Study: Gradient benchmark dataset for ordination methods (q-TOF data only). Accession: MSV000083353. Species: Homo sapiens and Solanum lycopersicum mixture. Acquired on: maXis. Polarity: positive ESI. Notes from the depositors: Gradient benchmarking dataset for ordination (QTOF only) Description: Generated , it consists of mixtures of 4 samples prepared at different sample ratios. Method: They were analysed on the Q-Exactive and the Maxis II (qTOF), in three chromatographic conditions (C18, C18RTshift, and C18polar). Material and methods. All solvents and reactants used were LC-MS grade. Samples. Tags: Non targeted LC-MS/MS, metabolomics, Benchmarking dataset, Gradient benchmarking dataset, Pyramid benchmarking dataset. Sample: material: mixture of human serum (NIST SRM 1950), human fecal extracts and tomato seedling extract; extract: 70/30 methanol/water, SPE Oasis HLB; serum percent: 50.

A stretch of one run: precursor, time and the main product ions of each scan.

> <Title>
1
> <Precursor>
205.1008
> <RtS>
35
peak         mz           I(rel)
1            91.053       6
2            115.054      26
3            117.058      15
4            118.064      100
5            130.063      18
6            132.080      21
7            142.063      20
8            143.073      49
9            144.080      26
10           146.060      57
11           147.064      8
12           159.090      11
13           170.060      20
14           188.071      5

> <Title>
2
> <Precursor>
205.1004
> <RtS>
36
peak         mz           I(rel)
1            91.052       17
2            115.053      39
3            117.057      25
4            118.063      100
5            119.068      10
6            130.062      16
7            132.080      50
8            142.062      44
9            143.073      67
10           144.078      45
11           146.059      65
12           147.061      15
13           170.057      15
14           188.067      14

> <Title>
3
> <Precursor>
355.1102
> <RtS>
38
peak         mz           I(rel)
1            89.036       7
2            117.031      14
3            135.043      35
4            136.044      6
5            137.048      4
6            145.029      19
7            163.039      100
8            164.043      10
9            165.045      4
10           232.976      3
11           303.319      3

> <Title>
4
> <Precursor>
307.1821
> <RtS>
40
peak         mz           I(rel)
1            96.079       3
2            97.078       3
3            114.935      3
4            117.029      3
5            121.021      4
6            134.957      3
7            145.027      53
8            146.032      6
9            147.989      4
10           149.061      13
11           168.102      7
12           177.054      100
13           178.058      17
14           185.908      3

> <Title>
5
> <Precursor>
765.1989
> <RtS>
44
peak         mz           I(rel)
1            133.047      3
2            243.084      3
3            303.052      3
4            317.089      5
5            324.024      3
6            331.100      9
7            463.142      100
8            464.147      21
9            602.007      3
10           619.129      3
11           622.025      3
12           677.973      6
13           695.975      5
14           739.959      4

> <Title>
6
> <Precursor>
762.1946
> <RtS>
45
peak         mz           I(rel)
1            303.050      8
2            317.072      5
3            331.097      8
4            395.031      5
5            401.021      5
6            435.989      5
7            463.142      100
8            464.143      15
9            602.018      5
10           631.085      6
11           677.961      10
12           695.982      7
13           721.963      7
14           739.961      5

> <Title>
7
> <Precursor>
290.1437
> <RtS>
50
peak         mz           I(rel)
1            91.050       3
2            93.071       3
3            94.064       4
4            105.032      42
5            106.036      3
6            119.048      11
7            122.095      8
8            124.115      2
9            135.066      5
10           150.091      16
11           151.094      4
12           168.101      100
13           169.103      13
14           272.129      4

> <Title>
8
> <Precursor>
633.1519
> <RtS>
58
peak         mz           I(rel)
1            219.016      11
2            237.029      6
3            303.049      41
4            304.052      7
5            324.028      10
6            325.033      18
7            331.100      100
8            332.103      8
9            377.018      16
10           395.025      11
11           487.085      8
12           503.050      8
13           622.029      22
14           631.101      5

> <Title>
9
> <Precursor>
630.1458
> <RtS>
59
peak         mz           I(rel)
1            203.022      9
2            219.015      21
3            237.028      16
4            303.051      94
5            304.051      14
6            324.028      16
7            325.028      19
8            331.101      100
9            347.067      12
10           377.021      20
11           395.030      28
12           419.032      12
13           487.087      10
14           503.043      11

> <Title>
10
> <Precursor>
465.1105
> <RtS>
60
peak         mz           I(rel)
1            201.053      4
2            269.091      4
3            303.048      100
4            304.052      30
5            306.104      4
6            340.997      4
7            359.004      5
8            377.015      12
9            395.021      18

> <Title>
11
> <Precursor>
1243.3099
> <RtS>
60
peak         mz           I(rel)
1            303.050      10
2            304.054      2
3            630.134      2
4            633.143      100
5            634.146      27
6            635.152      5
7            649.106      2

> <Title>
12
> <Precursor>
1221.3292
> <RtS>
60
peak         mz           I(rel)
1            129.055      2
2            303.050      100
3            304.054      14
4            465.103      13
5            466.106      3

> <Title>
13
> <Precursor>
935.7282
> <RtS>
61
peak         mz           I(rel)
1            237.030      6
2            303.049      100
3            304.053      18
4            347.066      6
5            419.025      11
6            465.102      7
7            503.054      7
8            630.133      15
9            630.633      8
10           631.106      10
11           649.019      5
12           649.108      26
13           650.120      16
14           667.110      8

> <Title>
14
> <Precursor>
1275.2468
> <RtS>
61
peak         mz           I(rel)
1            303.051      8
2            363.037      8
3            517.020      7
4            518.014      10
5            519.021      82
6            520.016      14
7            521.026      23
8            633.144      21
9            658.003      100
10           659.006      39
11           660.015      12
12           665.079      35
13           666.083      12
14           667.090      11

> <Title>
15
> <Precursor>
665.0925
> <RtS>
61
peak         mz           I(rel)
1            374.985      9
2            388.955      7
3            391.985      8
4            392.991      9
5            393.991      6
6            415.986      19
7            416.986      7
8            429.992      7
9            434.002      10
10           519.022      8
11           540.001      10
12           602.030      7
13           622.028      100
14           623.039      14

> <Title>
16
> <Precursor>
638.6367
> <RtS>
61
peak         mz           I(rel)
1            219.019      11
2            237.025      9
3            303.051      100
4            304.053      28
5            341.004      10
6            374.977      11
7            377.015      13
8            395.031      13
9            401.021      11
10           503.041      12
11           519.018      24
12           602.027      31
13           622.027      35
14           635.160      10

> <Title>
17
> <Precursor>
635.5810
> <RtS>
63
peak         mz           I(rel)
1            219.018      8
2            237.028      9
3            303.053      16
4            304.062      7
5            324.028      13
6            325.029      7
7            331.098      75
8            377.019      17
9            395.027      22
10           396.038      9
11           485.047      6
12           622.029      57
13           623.027      16
14           633.144      100

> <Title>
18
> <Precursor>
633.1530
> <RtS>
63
peak         mz           I(rel)
1            185.012      6
2            201.005      7
3            219.021      6
4            237.032      5
5            303.040      14
6            304.052      8
7            325.029      18
8            331.099      56
9            332.107      5
10           377.015      12
11           395.028      19
12           503.056      9
13           622.026      21
14           633.144      100

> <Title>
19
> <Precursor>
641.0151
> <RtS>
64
peak         mz           I(rel)
1            333.030      6
2            373.967      11
3            393.908      5
4            455.997      5
5            518.003      8
6            521.995      6
7            539.976      8
8            562.019      6
9            582.021      7
10           583.008      7
11           602.023      100
12           603.026      14
13           637.961      7

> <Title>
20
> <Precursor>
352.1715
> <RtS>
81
peak         mz           I(rel)
1            93.069       6
2            103.056      29
3            120.080      100
4            121.084      15
5            130.066      9
6            132.080      10
7            146.060      15
8            159.091      13
9            170.060      8
10           175.086      5
11           188.070      70
12           189.075      7
13           247.934      6
14           271.931      5

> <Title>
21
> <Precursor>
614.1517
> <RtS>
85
peak         mz           I(rel)
1            132.049      7
2            287.055      53
3            303.042      7
4            304.050      8
5            308.028      37
6            309.040      9
7            331.048      7
8            331.100      100
9            361.021      8
10           471.088      11

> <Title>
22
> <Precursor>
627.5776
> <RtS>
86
peak         mz           I(rel)
1            219.008      10
2            287.053      20
3            325.005      10
4            326.060      11
5            361.022      28
6            379.030      24
7            380.026      9
8            540.017      12
9            541.997      15
10           615.131      9
11           622.028      81
12           623.030      14
13           624.034      100
14           625.038      44

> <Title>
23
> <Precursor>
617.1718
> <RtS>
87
peak         mz           I(rel)
1            308.024      15
2            309.040      20
3            331.099      100
4            331.953      14
5            332.107      21
6            333.950      19
7            355.192      14
8            393.970      12
9            413.972      14
10           415.974      15
11           471.095      12
12           477.992      27
13           540.003      42
14           558.011      20

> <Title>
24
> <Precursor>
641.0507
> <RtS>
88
peak         mz           I(rel)
1            414.970      5
2            455.990      4
3            518.003      6
4            520.004      5
5            540.007      12
6            542.006      6
7            562.032      4
8            579.962      5
9            582.022      6
10           601.894      6
11           602.023      100
12           603.024      5
13           622.017      4
14           637.969      8

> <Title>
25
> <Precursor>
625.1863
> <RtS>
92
peak         mz           I(rel)
1            331.953      3
2            393.971      4
3            413.976      3
4            415.973      2
5            455.988      4
6            475.993      4
7            477.989      7
8            540.005      16
9            541.008      4
10           558.015      6
11           622.028      100
12           623.030      37

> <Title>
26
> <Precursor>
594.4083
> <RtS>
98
peak         mz           I(rel)
1            112.075      17
2            157.099      3
3            161.134      4
4            251.178      3
5            253.195      6
6            254.199      2
7            255.214      7
8            287.058      2
9            574.375      15
10           575.379      10
11           576.389      100
12           577.395      35
13           578.397      7
14           592.392      4

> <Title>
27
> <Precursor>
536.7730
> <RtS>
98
peak         mz           I(rel)
1            112.077      27
2            133.101      11
3            161.130      8
4            253.194      10
5            255.210      11
6            414.333      29
7            415.337      14
8            457.205      11
9            479.135      10
10           526.750      11
11           527.267      11
12           527.766      100
13           528.269      52
14           528.765      17

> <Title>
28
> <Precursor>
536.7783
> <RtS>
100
peak         mz           I(rel)
1            112.075      35
2            124.114      7
3            127.039      4
4            145.050      6
5            161.128      6
6            255.206      5
7            414.338      22
8            415.339      10
9            456.702      4
10           526.763      5
11           527.763      100
12           528.265      54
13           528.770      19
14           529.268      6

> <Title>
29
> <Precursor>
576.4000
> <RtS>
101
peak         mz           I(rel)
1            112.075      98
2            132.105      18
3            159.120      28
4            180.983      17
5            189.169      19
6            255.207      34
7            276.999      19
8            321.216      21
9            329.200      20
10           337.210      23
11           339.226      26
12           379.031      20
13           414.340      100

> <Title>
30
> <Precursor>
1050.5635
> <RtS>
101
peak         mz           I(rel)
1            271.204      2
2            394.321      3
3            395.311      3
4            412.321      2
5            576.395      3
6            622.044      3
7            1030.536     6
8            1031.533     3
9            1032.544     100
10           1033.541     46
11           1034.549     20
12           1035.548     3
13           1048.514     3
14           1048.556     4
